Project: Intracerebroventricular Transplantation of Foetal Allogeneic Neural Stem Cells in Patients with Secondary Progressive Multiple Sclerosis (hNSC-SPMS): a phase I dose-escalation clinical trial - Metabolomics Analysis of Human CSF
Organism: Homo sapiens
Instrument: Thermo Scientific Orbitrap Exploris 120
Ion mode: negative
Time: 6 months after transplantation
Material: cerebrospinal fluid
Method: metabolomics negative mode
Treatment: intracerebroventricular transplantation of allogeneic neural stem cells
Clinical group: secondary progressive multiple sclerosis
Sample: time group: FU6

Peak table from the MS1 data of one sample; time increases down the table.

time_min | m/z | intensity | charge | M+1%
2.19 | 503.163 | 1.7e5 | - | -
2.19 | 481.302 | 1.4e5 | - | -
2.19 | 391.125 | 1.4e5 | - | -
2.19 | 245.845 | 1.3e5 | - | -
2.19 | 387.275 | 8.2e4 | - | -
2.19 | 435.082 | 7.9e5 | - | -
2.19 | 169.017 | 4.4e5 | - | -
2.19 | 391.091 | 2.6e5 | - | -
2.19 | 545.264 | 1.3e5 | - | -
2.19 | 147.959 | 1.0e5 | - | -
2.19 | 393.312 | 9.5e4 | - | -
2.19 | 587.221 | 6.2e5 | - | -
2.19 | 357.068 | 4.6e5 | - | -
2.19 | 255.197 | 4.0e5 | - | -
2.19 | 282.995 | 2.6e5 | - | -
2.19 | 521.083 | 2.3e5 | - | -
2.19 | 393.104 | 1.6e5 | - | -
2.19 | 806.104 | 1.4e5 | - | -
2.19 | 226.028 | 1.2e5 | - | -
2.19 | 341.197 | 9.5e4 | - | -
2.20 | 509.064 | 1.1e6 | 1 | 36
2.20 | 495.049 | 5.0e5 | - | -
2.20 | 277.181 | 4.5e5 | - | -
2.20 | 431.338 | 3.1e5 | - | -
2.20 | 409.136 | 2.9e5 | - | -
2.20 | 485.020 | 2.5e5 | - | -
2.20 | 423.145 | 8.2e4 | - | -
2.20 | 127.001 | 6.5e5 | - | -
2.20 | 377.290 | 4.7e5 | - | -
2.20 | 421.309 | 3.6e5 | - | -
2.20 | 520.394 | 3.5e5 | - | -
2.20 | 335.135 | 3.5e5 | - | -
2.20 | 329.288 | 3.2e5 | - | -
2.20 | 334.137 | 2.6e5 | - | -
2.20 | 361.278 | 2.1e5 | - | -
2.20 | 427.182 | 2.0e5 | - | -
2.20 | 445.085 | 1.9e5 | - | -
2.20 | 147.947 | 1.7e5 | - | -
2.20 | 423.306 | 8.4e4 | - | -
2.20 | 309.138 | 6.7e4 | - | -
2.21 | 534.409 | 1.1e6 | 1 | 16
2.21 | 161.046 | 1.0e6 | - | -
2.21 | 421.148 | 7.6e5 | - | -
2.21 | 253.181 | 3.2e5 | - | -
2.21 | 247.044 | 3.1e5 | - | -
2.21 | 655.159 | 2.5e5 | - | -
2.21 | 417.268 | 2.4e5 | - | -
2.21 | 803.196 | 1.8e5 | - | -
2.21 | 435.278 | 1.8e5 | - | -
2.21 | 179.056 | 1.3e5 | - | -
2.21 | 149.945 | 1.3e5 | - | -
2.21 | 182.955 | 1.0e5 | - | -
2.21 | 761.149 | 9.7e4 | - | -
2.21 | 283.264 | 8.5e5 | - | -
2.21 | 375.079 | 6.5e5 | - | -
2.21 | 315.021 | 3.1e5 | - | -
2.21 | 820.607 | 1.4e5 | - | -
2.22 | 407.265 | 1.3e6 | - | -
2.22 | 327.218 | 1.1e6 | 1 | 20
2.22 | 313.238 | 8.1e5 | - | -
2.22 | 403.289 | 7.4e5 | 1 | 21
2.22 | 449.294 | 6.0e5 | 1 | 27
2.22 | 501.416 | 2.3e5 | - | -
2.22 | 153.869 | 1.7e5 | - | -
2.22 | 611.402 | 1.7e5 | - | -
2.22 | 352.201 | 1.2e5 | - | -
2.22 | 466.310 | 1.2e5 | - | -
2.22 | 481.115 | 1.1e5 | - | -
2.22 | 344.175 | 1.1e5 | - | -
2.22 | 409.262 | 1.1e5 | - | -
2.22 | 817.158 | 1.0e5 | - | -
2.22 | 137.892 | 9.5e4 | - | -
2.22 | 472.257 | 9.3e4 | - | -
2.22 | 143.108 | 9.1e4 | - | -
2.22 | 165.019 | 8.0e4 | - | -
2.22 | 313.096 | 1.2e6 | - | -
2.22 | 417.341 | 1.2e6 | 1 | 23
2.22 | 519.391 | 8.9e5 | - | -
2.22 | 306.197 | 7.2e5 | - | -
2.22 | 311.063 | 5.1e5 | - | -
2.22 | 269.212 | 2.9e5 | - | -
2.22 | 403.325 | 2.5e5 | - | -
2.22 | 509.261 | 1.9e5 | - | -
2.22 | 224.804 | 1.8e5 | - | -
2.22 | 418.325 | 1.5e5 | - | -
2.22 | 474.388 | 1.5e5 | - | -
2.22 | 421.299 | 1.4e5 | - | -
2.22 | 594.376 | 1.2e5 | - | -
2.22 | 539.326 | 1.0e5 | - | -
2.22 | 820.186 | 8.5e4 | - | -
2.22 | 824.114 | 8.3e4 | - | -
2.22 | 353.206 | 7.5e4 | - | -
2.23 | 391.019 | 1.1e6 | 1 | 27
2.23 | 517.046 | 9.0e5 | 1 | 28
2.23 | 241.181 | 6.1e5 | - | -
2.23 | 463.059 | 4.7e5 | - | -
2.23 | 432.032 | 3.9e5 | - | -
2.23 | 544.065 | 3.1e5 | - | -
2.23 | 405.304 | 3.1e5 | - | -
2.23 | 377.004 | 2.9e5 | - | -
2.23 | 279.197 | 2.5e5 | - | -
2.23 | 618.478 | 2.4e5 | - | -
2.23 | 155.874 | 1.6e5 | - | -
2.23 | 174.887 | 1.2e5 | - | -
2.23 | 363.185 | 8.5e4 | - | -
2.23 | 390.094 | 4.0e5 | - | -
2.23 | 385.260 | 2.3e5 | - | -
2.23 | 284.974 | 1.7e5 | - | -
2.23 | 731.066 | 1.4e5 | 1 | 69
2.23 | 508.031 | 8.1e4 | - | -
2.23 | 136.892 | 8.3e5 | - | -
2.23 | 311.223 | 8.2e5 | 1 | 24
2.23 | 392.309 | 7.6e5 | - | -
2.23 | 253.217 | 3.1e5 | - | -
2.23 | 284.268 | 2.0e5 | - | -
2.23 | 433.012 | 1.8e5 | - | -
2.23 | 256.846 | 1.1e5 | - | -
2.23 | 223.082 | 1.0e5 | - | -
2.24 | 893.156 | 1.0e6 | 1 | 80
2.24 | 240.023 | 9.6e5 | - | -
2.24 | 259.119 | 9.2e5 | - | -
2.24 | 307.194 | 8.9e5 | - | -
2.24 | 405.286 | 8.1e5 | - | -
2.24 | 319.140 | 7.5e5 | - | -
2.24 | 803.106 | 6.1e5 | 1 | 52
2.24 | 241.020 | 6.1e5 | - | -
2.24 | 669.175 | 5.6e5 | 1 | 50
2.24 | 473.385 | 5.1e5 | - | -
2.24 | 225.150 | 4.3e5 | - | -
2.24 | 822.117 | 3.0e5 | - | -
2.24 | 701.594 | 2.9e5 | - | -
2.24 | 381.241 | 2.2e5 | - | -
2.24 | 617.482 | 2.2e5 | - | -
2.24 | 226.007 | 2.1e5 | - | -
2.24 | 331.050 | 2.0e5 | - | -
2.24 | 527.253 | 1.9e5 | - | -
2.24 | 441.263 | 1.7e5 | - | -
2.24 | 343.267 | 1.7e5 | - | -
2.24 | 339.236 | 1.4e5 | - | -
2.24 | 271.228 | 1.3e5 | - | -
2.24 | 121.030 | 1.2e5 | - | -
2.24 | 526.203 | 1.2e5 | - | -
2.24 | 391.270 | 1.1e5 | - | -
2.24 | 379.244 | 1.1e5 | - | -
2.24 | 953.123 | 1.0e5 | - | -
2.24 | 563.248 | 1.0e5 | - | -
2.24 | 134.047 | 9.2e4 | - | -
2.24 | 66.010 | 9.2e4 | - | -
2.24 | 445.248 | 7.9e4 | - | -
2.24 | 389.077 | 9.5e5 | - | -
2.24 | 83.050 | 8.2e5 | - | -
2.24 | 563.381 | 7.9e5 | - | -
2.24 | 339.179 | 7.6e5 | - | -
2.24 | 435.082 | 5.5e5 | - | -
2.24 | 330.073 | 4.1e5 | - | -
2.24 | 665.449 | 3.2e5 | - | -
2.24 | 821.117 | 2.4e5 | - | -
2.24 | 161.914 | 2.3e5 | - | -
2.24 | 507.031 | 2.1e5 | - | -
2.24 | 428.049 | 2.1e5 | - | -
2.24 | 225.032 | 1.9e5 | - | -
2.24 | 368.219 | 1.6e5 | - | -
2.24 | 303.020 | 1.2e5 | - | -
2.24 | 236.096 | 1.2e5 | - | -
2.24 | 512.362 | 1.1e5 | - | -
2.25 | 183.139 | 5.5e5 | - | -
2.25 | 112.988 | 3.0e5 | - | -
2.25 | 389.040 | 2.3e5 | - | -
2.25 | 509.010 | 1.7e5 | - | -
2.25 | 243.197 | 7.6e5 | - | -
2.25 | 451.023 | 4.3e5 | - | -
2.26 | 528.071 | 7.2e5 | 1 | 32
2.26 | 379.216 | 6.9e5 | - | -
2.26 | 302.985 | 6.1e5 | - | -
2.26 | 377.021 | 5.2e5 | - | -
2.26 | 136.863 | 5.0e5 | - | -
2.26 | 119.947 | 4.5e5 | - | -
2.26 | 449.061 | 4.4e5 | - | -
2.26 | 823.115 | 1.9e5 | - | -
2.26 | 343.171 | 1.3e6 | - | -
2.26 | 317.055 | 1.2e6 | - | -
2.26 | 301.041 | 7.8e5 | - | -
2.26 | 225.062 | 5.5e5 | - | -
2.26 | 575.070 | 5.5e5 | - | -
2.26 | 931.130 | 4.5e5 | - | -
2.26 | 805.104 | 3.9e5 | - | -
2.26 | 342.178 | 3.6e5 | - | -
2.26 | 368.266 | 3.2e5 | - | -
2.26 | 275.054 | 1.9e5 | - | -
2.27 | 433.067 | 1.2e6 | - | -
2.27 | 485.020 | 1.1e6 | - | -
2.27 | 487.017 | 8.4e5 | - | -
2.27 | 403.270 | 4.1e5 | - | -
2.27 | 160.038 | 3.5e5 | - | -
2.27 | 216.854 | 3.0e5 | - | -
2.27 | 470.287 | 2.9e5 | - | -
2.27 | 125.900 | 2.8e5 | - | -
2.27 | 201.906 | 2.5e5 | - | -
2.27 | 510.365 | 4.2e5 | - | -
2.27 | 366.218 | 4.2e5 | - | -
2.27 | 469.283 | 3.6e5 | - | -
2.27 | 929.133 | 3.4e5 | - | -
2.27 | 536.381 | 3.0e5 | - | -
2.28 | 579.412 | 1.2e6 | - | -
2.28 | 306.201 | 8.1e5 | - | -
2.28 | 136.863 | 6.8e5 | - | -
2.28 | 525.201 | 4.3e5 | - | -
2.28 | 166.994 | 3.1e5 | - | -
2.28 | 174.887 | 1.4e5 | - | -
2.28 | 226.987 | 7.3e5 | - | -
2.28 | 125.900 | 3.0e5 | - | -
2.28 | 223.798 | 1.7e5 | - | -
2.28 | 101.024 | 1.5e5 | - | -
2.28 | 471.080 | 9.5e5 | 1 | 30
2.28 | 453.092 | 8.9e5 | - | -
2.28 | 507.012 | 8.6e5 | - | -
2.28 | 743.139 | 7.4e5 | 1 | 59
2.28 | 509.010 | 4.5e5 | - | -
2.28 | 503.069 | 4.4e5 | - | -
2.28 | 479.108 | 3.5e5 | - | -
2.28 | 493.124 | 3.0e5 | - | -
2.28 | 116.972 | 2.6e5 | - | -
2.28 | 582.105 | 2.1e5 | - | -
2.29 | 689.289 | 3.8e5 | - | -
2.29 | 540.094 | 2.2e5 | - | -
2.29 | 953.122 | 1.8e5 | - | -
2.29 | 221.801 | 1.6e5 | - | -
2.29 | 595.102 | 8.6e5 | 1 | 28
2.29 | 123.902 | 8.4e5 | - | -
2.29 | 409.022 | 8.2e5 | - | -
2.29 | 523.062 | 6.4e5 | - | -
2.29 | 227.022 | 4.8e5 | - | -
2.29 | 282.995 | 4.7e5 | - | -
2.29 | 505.052 | 4.6e5 | - | -
2.29 | 326.188 | 2.8e5 | - | -
2.29 | 426.187 | 2.3e5 | - | -
2.29 | 746.119 | 2.1e5 | 1 | 63
2.29 | 392.318 | 2.0e5 | - | -
2.29 | 685.115 | 1.8e5 | - | -
2.29 | 277.033 | 1.6e5 | - | -
2.30 | 501.069 | 1.1e6 | 1 | 25
2.30 | 134.866 | 7.1e5 | - | -
2.30 | 242.038 | 4.8e5 | - | -
2.30 | 629.144 | 2.6e5 | - | -
2.30 | 745.118 | 2.0e5 | - | -
2.30 | 367.222 | 1.9e5 | - | -
2.30 | 88.004 | 1.6e5 | - | -
2.30 | 387.097 | 1.2e6 | - | -
2.30 | 317.072 | 9.9e5 | - | -
2.30 | 463.095 | 9.0e5 | 1 | 39
2.30 | 376.074 | 6.4e5 | - | -
2.30 | 301.006 | 6.1e5 | - | -
2.30 | 356.084 | 6.0e5 | - | -
2.30 | 357.014 | 6.0e5 | - | -
2.30 | 225.008 | 5.2e5 | - | -
2.30 | 248.080 | 4.8e5 | - | -
2.30 | 619.283 | 4.0e5 | - | -
2.30 | 167.020 | 3.6e5 | - | -
2.30 | 527.091 | 2.4e5 | - | -
2.30 | 366.163 | 1.7e5 | - | -
2.30 | 94.925 | 1.4e5 | - | -
2.30 | 118.918 | 1.3e5 | - | -
2.30 | 215.033 | 1.0e5 | - | -
2.31 | 463.059 | 7.2e5 | 1 | 35
2.31 | 399.275 | 2.1e5 | - | -
2.31 | 954.123 | 1.4e5 | - | -
2.31 | 71.014 | 1.0e5 | - | -
2.31 | 715.012 | 8.7e4 | - | -
2.31 | 367.213 | 1.1e6 | 1 | 23
2.31 | 595.120 | 7.3e5 | 1 | 46
2.31 | 729.142 | 7.2e5 | 1 | 68
2.31 | 662.056 | 7.2e5 | 1 | 47
2.31 | 271.228 | 6.8e5 | - | -
2.31 | 639.031 | 4.2e5 | - | -
2.31 | 943.184 | 3.6e5 | - | -
2.31 | 512.039 | 2.6e5 | - | -
2.31 | 521.137 | 2.1e5 | - | -
2.31 | 932.131 | 1.7e5 | 1 | 76
2.31 | 947.182 | 1.1e5 | - | -
2.31 | 793.168 | 9.7e4 | - | -
2.31 | 156.991 | 7.5e4 | - | -
2.32 | 593.122 | 4.9e5 | 1 | 58
2.32 | 285.065 | 1.6e5 | - | -
2.32 | 589.336 | 1.6e5 | - | -
2.32 | 427.182 | 1.2e5 | - | -
2.32 | 352.206 | 1.1e5 | - | -
2.32 | 581.104 | 1.1e5 | - | -
2.32 | 655.068 | 9.7e4 | - | -
2.32 | 343.267 | 8.8e4 | - | -
2.32 | 158.871 | 8.8e4 | - | -
2.32 | 672.117 | 8.1e4 | - | -
2.32 | 221.121 | 4.3e5 | - | -
2.32 | 436.041 | 2.6e5 | - | -
2.32 | 377.039 | 2.5e5 | - | -
2.32 | 391.020 | 2.3e5 | - | -
2.32 | 283.049 | 2.2e5 | - | -
2.32 | 298.051 | 1.2e5 | - | -
2.32 | 269.212 | 3.9e5 | - | -
2.32 | 197.155 | 2.3e5 | - | -
2.32 | 126.936 | 7.2e4 | - | -
2.33 | 366.269 | 7.9e5 | - | -
2.33 | 669.121 | 5.4e5 | 1 | 57
2.33 | 463.095 | 5.4e5 | - | -
2.33 | 705.097 | 4.5e5 | 1 | 53
2.33 | 944.185 | 2.6e5 | - | -
2.33 | 82.954 | 2.4e5 | - | -
2.33 | 732.116 | 1.9e5 | - | -
2.33 | 393.105 | 1.1e5 | - | -
2.33 | 128.035 | 9.6e4 | - | -
2.33 | 545.264 | 7.8e4 | - | -
2.33 | 418.326 | 6.2e4 | - | -
2.33 | 134.865 | 1.3e6 | - | -
2.33 | 445.085 | 7.6e5 | - | -
2.33 | 65.015 | 6.8e5 | - | -
2.33 | 526.091 | 6.3e5 | - | -
2.33 | 221.155 | 3.9e5 | - | -
2.33 | 253.075 | 2.1e5 | - | -
2.33 | 358.993 | 1.7e5 | - | -
2.33 | 372.294 | 1.5e5 | - | -
2.33 | 405.286 | 1.2e5 | - | -
2.33 | 594.375 | 1.2e5 | - | -
2.33 | 527.450 | 1.1e5 | - | -
2.33 | 495.318 | 1.0e5 | - | -
2.33 | 113.989 | 1.0e5 | - | -
2.33 | 168.989 | 9.8e4 | - | -
2.33 | 307.200 | 9.6e4 | - | -
2.33 | 93.001 | 7.4e4 | - | -
2.33 | 970.203 | 7.2e4 | - | -
2.33 | 443.196 | 6.2e4 | - | -
2.34 | 333.138 | 2.1e5 | - | -
2.34 | 485.271 | 8.8e4 | - | -
2.34 | 653.047 | 7.8e4 | - | -
2.34 | 157.087 | 7.6e4 | - | -
2.34 | 243.053 | 7.2e4 | - | -
2.34 | 417.268 | 6.9e4 | - | -
2.34 | 515.450 | 5.6e5 | - | -
2.34 | 355.249 | 1.7e5 | - | -
2.34 | 366.168 | 1.4e5 | - | -
2.34 | 897.153 | 1.1e5 | - | -
2.34 | 284.268 | 1.0e5 | - | -
2.34 | 653.459 | 7.8e4 | - | -
2.34 | 369.259 | 7.2e4 | - | -
2.34 | 447.236 | 6.7e4 | - | -
2.34 | 806.107 | 6.3e4 | - | -
2.35 | 485.020 | 1.1e6 | 1 | 31
2.35 | 333.228 | 9.7e5 | - | -
2.35 | 509.064 | 9.0e5 | - | -
2.35 | 659.027 | 1.6e5 | - | -
2.35 | 255.088 | 1.4e5 | - | -
2.35 | 149.945 | 7.9e4 | - | -
2.35 | 391.126 | 7.5e4 | - | -
2.35 | 327.180 | 6.9e4 | - | -
2.35 | 545.210 | 6.2e4 | - | -
2.35 | 413.015 | 7.5e5 | - | -
2.35 | 436.041 | 6.0e5 | 1 | 25
2.35 | 507.031 | 4.7e5 | - | -
2.35 | 377.039 | 3.9e5 | - | -
2.35 | 451.094 | 2.2e5 | - | -
2.35 | 313.042 | 1.3e5 | - | -
2.35 | 581.049 | 1.1e5 | - | -
2.36 | 371.066 | 1.3e6 | - | -
2.36 | 437.128 | 3.6e5 | - | -
2.36 | 282.995 | 2.4e5 | - | -
2.36 | 804.161 | 1.7e5 | 1 | 59
2.36 | 358.013 | 1.2e5 | - | -
2.36 | 526.203 | 1.1e5 | - | -
2.36 | 443.259 | 9.8e4 | - | -
2.36 | 451.292 | 9.0e4 | - | -
2.36 | 389.040 | 5.5e5 | - | -
2.36 | 806.135 | 4.1e5 | 1 | 68
2.36 | 515.067 | 3.6e5 | 1 | 31
2.36 | 441.066 | 2.2e5 | - | -
2.36 | 803.160 | 1.7e5 | - | -
2.36 | 237.044 | 1.4e5 | - | -
2.36 | 497.093 | 1.4e5 | - | -
2.36 | 653.088 | 1.3e5 | - | -
2.36 | 822.117 | 1.1e5 | - | -
2.36 | 309.174 | 1.0e5 | - | -
2.36 | 440.069 | 9.8e4 | - | -
2.36 | 359.010 | 8.1e4 | - | -
2.36 | 110.976 | 7.2e4 | - | -
2.36 | 678.451 | 6.4e4 | - | -
2.37 | 515.450 | 7.3e5 | 1 | 37
2.37 | 593.427 | 1.7e5 | - | -
2.37 | 267.158 | 1.7e5 | - | -
2.37 | 491.360 | 1.6e5 | - | -
2.37 | 180.034 | 1.4e5 | - | -
2.37 | 956.151 | 1.1e5 | - | -
2.37 | 882.084 | 1.1e5 | - | -
2.37 | 881.084 | 8.6e4 | - | -
2.37 | 590.339 | 7.5e4 | - | -
2.37 | 795.166 | 6.9e4 | - | -
2.37 | 327.094 | 2.1e5 | - | -
2.37 | 673.150 | 1.3e5 | - | -
2.37 | 542.086 | 9.5e4 | - | -
2.37 | 559.039 | 4.6e5 | 1 | 35
2.37 | 586.058 | 3.8e5 | - | -
2.37 | 297.244 | 2.5e5 | - | -
2.37 | 468.989 | 1.5e5 | - | -
2.37 | 537.383 | 8.8e4 | - | -
